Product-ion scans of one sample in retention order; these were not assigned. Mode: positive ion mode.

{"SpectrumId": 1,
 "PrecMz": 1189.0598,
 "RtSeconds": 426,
 "data": [
  {"mz": 289.1510, "intensity": 5},
  {"mz": 588.3134, "intensity": 3},
  {"mz": 614.3279, "intensity": 4},
  {"mz": 803.4135, "intensity": 3},
  {"mz": 831.0359, "intensity": 2},
  {"mz": 887.5712, "intensity": 3},
  {"mz": 902.4712, "intensity": 2},
  {"mz": 937.1105, "intensity": 6},
  {"mz": 993.6561, "intensity": 6},
  {"mz": 1014.5623, "intensity": 3},
  {"mz": 1050.1880, "intensity": 6},
  {"mz": 1087.3405, "intensity": 8},
  {"mz": 1087.6731, "intensity": 2},
  {"mz": 1120.3586, "intensity": 36},
  {"mz": 1120.6979, "intensity": 11},
  {"mz": 1121.0225, "intensity": 2},
  {"mz": 1123.7285, "intensity": 6},
  {"mz": 1139.3612, "intensity": 5},
  {"mz": 1173.2605, "intensity": 9},
  {"mz": 1173.7516, "intensity": 2},
  {"mz": 1177.7155, "intensity": 9},
  {"mz": 1178.0415, "intensity": 3},
  {"mz": 1183.3865, "intensity": 100},
  {"mz": 1183.7183, "intensity": 35},
  {"mz": 1184.0553, "intensity": 6},
  {"mz": 1189.0627, "intensity": 12}
]}

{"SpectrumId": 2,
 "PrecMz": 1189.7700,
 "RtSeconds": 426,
 "data": [
  {"mz": 289.1509, "intensity": 5},
  {"mz": 588.3174, "intensity": 2},
  {"mz": 614.3290, "intensity": 3},
  {"mz": 888.0770, "intensity": 2},
  {"mz": 937.6085, "intensity": 4},
  {"mz": 938.1146, "intensity": 3},
  {"mz": 994.1486, "intensity": 4},
  {"mz": 994.6538, "intensity": 3},
  {"mz": 1015.5746, "intensity": 2},
  {"mz": 1050.6934, "intensity": 4},
  {"mz": 1051.1923, "intensity": 4},
  {"mz": 1088.0063, "intensity": 8},
  {"mz": 1120.6978, "intensity": 6},
  {"mz": 1121.0305, "intensity": 36},
  {"mz": 1121.3672, "intensity": 7},
  {"mz": 1124.2338, "intensity": 3},
  {"mz": 1124.7343, "intensity": 3},
  {"mz": 1140.0396, "intensity": 6},
  {"mz": 1173.7646, "intensity": 4},
  {"mz": 1174.2622, "intensity": 5},
  {"mz": 1178.0520, "intensity": 3},
  {"mz": 1178.3827, "intensity": 10},
  {"mz": 1178.7178, "intensity": 2},
  {"mz": 1183.7194, "intensity": 8},
  {"mz": 1184.0576, "intensity": 100},
  {"mz": 1184.3875, "intensity": 17},
  {"mz": 1184.7241, "intensity": 3}
]}

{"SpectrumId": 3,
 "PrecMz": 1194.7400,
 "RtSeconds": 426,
 "data": [
  {"mz": 289.1497, "intensity": 5},
  {"mz": 588.3157, "intensity": 2},
  {"mz": 614.3276, "intensity": 4},
  {"mz": 713.3959, "intensity": 3},
  {"mz": 831.0272, "intensity": 2},
  {"mz": 887.5700, "intensity": 2},
  {"mz": 937.1075, "intensity": 7},
  {"mz": 937.6094, "intensity": 2},
  {"mz": 993.6530, "intensity": 6},
  {"mz": 1050.1970, "intensity": 7},
  {"mz": 1087.3451, "intensity": 7},
  {"mz": 1087.6715, "intensity": 3},
  {"mz": 1120.3612, "intensity": 27},
  {"mz": 1120.7004, "intensity": 9},
  {"mz": 1123.7189, "intensity": 5},
  {"mz": 1139.3677, "intensity": 4},
  {"mz": 1173.2612, "intensity": 7},
  {"mz": 1173.7460, "intensity": 2},
  {"mz": 1177.7147, "intensity": 8},
  {"mz": 1183.3840, "intensity": 100},
  {"mz": 1183.7236, "intensity": 34},
  {"mz": 1184.0604, "intensity": 8},
  {"mz": 1189.0654, "intensity": 13},
  {"mz": 1189.3914, "intensity": 5},
  {"mz": 1189.4303, "intensity": 2},
  {"mz": 1194.7382, "intensity": 7}
]}

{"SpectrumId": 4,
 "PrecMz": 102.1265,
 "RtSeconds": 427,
 "data": [
  {"mz": 60.0470, "intensity": 100},
  {"mz": 60.0842, "intensity": 19},
  {"mz": 74.0985, "intensity": 2},
  {"mz": 102.1279, "intensity": 93}
]}

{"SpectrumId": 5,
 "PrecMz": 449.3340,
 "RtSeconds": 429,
 "data": [
  {"mz": 59.0634, "intensity": 70},
  {"mz": 449.3348, "intensity": 100}
]}

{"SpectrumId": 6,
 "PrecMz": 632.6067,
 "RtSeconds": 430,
 "data": [
  {"mz": 161.1335, "intensity": 1},
  {"mz": 203.1801, "intensity": 1},
  {"mz": 219.2086, "intensity": 2},
  {"mz": 264.2683, "intensity": 1},
  {"mz": 269.2324, "intensity": 1},
  {"mz": 287.2451, "intensity": 2},
  {"mz": 307.3065, "intensity": 1},
  {"mz": 308.2946, "intensity": 23},
  {"mz": 311.2581, "intensity": 16},
  {"mz": 313.2708, "intensity": 1},
  {"mz": 361.2701, "intensity": 2},
  {"mz": 361.2849, "intensity": 1},
  {"mz": 597.4720, "intensity": 5},
  {"mz": 597.4946, "intensity": 7},
  {"mz": 614.6044, "intensity": 2},
  {"mz": 615.4997, "intensity": 12},
  {"mz": 632.6085, "intensity": 100}
]}

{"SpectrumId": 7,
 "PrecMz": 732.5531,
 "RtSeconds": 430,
 "data": [
  {"mz": 184.0733, "intensity": 11},
  {"mz": 591.5352, "intensity": 100},
  {"mz": 732.5598, "intensity": 71}
]}

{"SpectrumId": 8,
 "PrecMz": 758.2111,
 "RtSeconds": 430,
 "data": [
  {"mz": 124.9955, "intensity": 4},
  {"mz": 184.0725, "intensity": 100},
  {"mz": 264.2742, "intensity": 7},
  {"mz": 305.2933, "intensity": 4},
  {"mz": 311.2579, "intensity": 5},
  {"mz": 313.2732, "intensity": 25},
  {"mz": 337.2766, "intensity": 12},
  {"mz": 339.2922, "intensity": 6},
  {"mz": 561.5290, "intensity": 44},
  {"mz": 576.5601, "intensity": 11},
  {"mz": 576.5891, "intensity": 7},
  {"mz": 577.5695, "intensity": 47},
  {"mz": 578.5603, "intensity": 4},
  {"mz": 578.5829, "intensity": 8},
  {"mz": 579.5385, "intensity": 37},
  {"mz": 591.5198, "intensity": 4},
  {"mz": 591.5526, "intensity": 4},
  {"mz": 594.5994, "intensity": 6},
  {"mz": 595.5843, "intensity": 52},
  {"mz": 596.5765, "intensity": 13},
  {"mz": 596.6043, "intensity": 7},
  {"mz": 603.5119, "intensity": 3},
  {"mz": 603.5381, "intensity": 24},
  {"mz": 604.5402, "intensity": 4},
  {"mz": 617.5497, "intensity": 17},
  {"mz": 758.2080, "intensity": 6}
]}

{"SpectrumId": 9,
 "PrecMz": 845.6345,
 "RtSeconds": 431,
 "data": [
  {"mz": 659.5997, "intensity": 11},
  {"mz": 660.6022, "intensity": 100},
  {"mz": 787.5997, "intensity": 10}
]}

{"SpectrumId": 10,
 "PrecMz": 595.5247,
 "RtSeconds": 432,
 "data": [
  {"mz": 81.0714, "intensity": 3},
  {"mz": 252.2663, "intensity": 3},
  {"mz": 264.2715, "intensity": 5},
  {"mz": 265.2463, "intensity": 2},
  {"mz": 265.2708, "intensity": 10},
  {"mz": 311.2492, "intensity": 3},
  {"mz": 313.2687, "intensity": 38},
  {"mz": 339.2889, "intensity": 53},
  {"mz": 339.3289, "intensity": 3},
  {"mz": 341.3104, "intensity": 3},
  {"mz": 559.5679, "intensity": 3},
  {"mz": 577.5184, "intensity": 100},
  {"mz": 577.5588, "intensity": 12},
  {"mz": 577.5811, "intensity": 6},
  {"mz": 578.5364, "intensity": 3},
  {"mz": 595.5294, "intensity": 41}
]}

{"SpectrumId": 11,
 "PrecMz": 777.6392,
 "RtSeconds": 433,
 "data": [
  {"mz": 184.0729, "intensity": 14},
  {"mz": 185.0759, "intensity": 6},
  {"mz": 186.0770, "intensity": 4},
  {"mz": 294.3158, "intensity": 3},
  {"mz": 295.3176, "intensity": 3},
  {"mz": 307.2989, "intensity": 4},
  {"mz": 308.3039, "intensity": 4},
  {"mz": 385.2738, "intensity": 87},
  {"mz": 386.2776, "intensity": 100},
  {"mz": 392.2928, "intensity": 56},
  {"mz": 393.2962, "intensity": 47},
  {"mz": 467.3324, "intensity": 2},
  {"mz": 508.2828, "intensity": 6},
  {"mz": 509.2841, "intensity": 10},
  {"mz": 635.5378, "intensity": 4},
  {"mz": 636.5437, "intensity": 54},
  {"mz": 759.5526, "intensity": 10},
  {"mz": 775.0812, "intensity": 3}
]}

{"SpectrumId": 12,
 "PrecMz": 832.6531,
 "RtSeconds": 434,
 "data": [
  {"mz": 184.0729, "intensity": 12},
  {"mz": 774.6016, "intensity": 100},
  {"mz": 814.6557, "intensity": 4},
  {"mz": 832.6601, "intensity": 54}
]}

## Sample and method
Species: Mus musculus
Treatment: control diet
Time: 24 weeks of age
Material: sciatic nerve
Strain: C57BL/6
Title: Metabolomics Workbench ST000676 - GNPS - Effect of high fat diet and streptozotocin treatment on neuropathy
